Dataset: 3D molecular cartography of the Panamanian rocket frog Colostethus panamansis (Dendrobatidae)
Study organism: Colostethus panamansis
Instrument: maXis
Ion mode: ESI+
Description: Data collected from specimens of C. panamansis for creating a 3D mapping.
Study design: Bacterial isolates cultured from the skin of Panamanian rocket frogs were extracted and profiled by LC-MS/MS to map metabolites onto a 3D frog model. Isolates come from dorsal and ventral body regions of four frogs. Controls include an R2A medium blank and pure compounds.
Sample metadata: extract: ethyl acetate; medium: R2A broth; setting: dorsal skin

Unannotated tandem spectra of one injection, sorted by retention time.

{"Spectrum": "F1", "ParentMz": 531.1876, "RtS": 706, "productMz": [314.993, 332.021, 333.008, 397.086, 398.078, 415.097, 416.100, 443.094, 468.157, 513.177], "intensity": [42, 14, 14, 74, 22, 100, 26, 28, 27, 38]}

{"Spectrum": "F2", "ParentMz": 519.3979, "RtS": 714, "productMz": [229.083, 254.105, 291.169, 299.051, 312.132, 336.229, 387.154, 410.215, 517.379, 519.401], "intensity": [3, 4, 3, 3, 2, 4, 5, 3, 33, 100]}

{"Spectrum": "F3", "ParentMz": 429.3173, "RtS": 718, "productMz": [122.111, 171.031, 182.124, 221.040, 268.976, 319.299, 393.317, 427.303, 427.332, 429.316], "intensity": [7, 7, 10, 11, 7, 6, 7, 8, 8, 100]}

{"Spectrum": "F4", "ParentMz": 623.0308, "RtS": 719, "productMz": [393.970, 413.975, 415.969, 455.989, 475.993, 477.990, 540.005, 541.006, 558.015, 623.033], "intensity": [23, 14, 14, 18, 20, 40, 96, 12, 39, 100]}

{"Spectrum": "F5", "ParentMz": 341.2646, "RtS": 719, "productMz": [105.031, 114.055, 116.072, 183.091, 253.153, 279.183, 298.167, 322.142, 339.238, 341.266], "intensity": [7, 7, 7, 7, 8, 7, 11, 8, 15, 100]}

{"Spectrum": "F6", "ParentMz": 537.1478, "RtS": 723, "productMz": [223.063, 225.050, 267.000, 281.295, 282.281, 285.014, 299.062, 299.305, 355.070, 356.070], "intensity": [15, 22, 15, 16, 100, 27, 37, 14, 35, 22]}

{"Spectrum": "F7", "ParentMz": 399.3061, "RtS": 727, "productMz": [109.102, 193.079, 219.136, 223.038, 291.172, 292.176, 336.228, 354.129, 397.173, 399.307], "intensity": [3, 5, 3, 3, 5, 3, 10, 3, 3, 100]}

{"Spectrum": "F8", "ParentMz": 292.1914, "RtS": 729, "productMz": [98.060, 138.055, 140.071, 152.071, 162.093, 166.050, 184.060, 185.067, 247.141, 249.162], "intensity": [8, 28, 7, 14, 12, 31, 100, 11, 8, 20]}

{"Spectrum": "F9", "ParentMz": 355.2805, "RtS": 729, "productMz": [116.069, 130.088, 163.134, 181.134, 209.059, 219.084, 219.115, 224.129, 310.219, 355.285], "intensity": [9, 12, 8, 9, 11, 8, 8, 14, 8, 100]}

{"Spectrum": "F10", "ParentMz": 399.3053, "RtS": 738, "productMz": [109.105, 126.090, 139.040, 193.083, 291.167, 336.224, 336.296, 371.402, 397.286, 399.308], "intensity": [6, 6, 5, 6, 11, 13, 6, 5, 5, 100]}

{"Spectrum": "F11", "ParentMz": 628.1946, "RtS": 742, "productMz": [167.054, 223.062, 225.042, 281.051, 285.007, 299.063, 300.063, 355.071, 356.071, 359.030], "intensity": [20, 42, 40, 19, 27, 40, 17, 100, 26, 21]}

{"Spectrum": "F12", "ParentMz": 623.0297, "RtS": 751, "productMz": [331.956, 393.972, 415.977, 455.989, 475.992, 477.992, 540.006, 541.012, 558.014, 623.032], "intensity": [15, 28, 20, 19, 22, 34, 95, 15, 37, 100]}
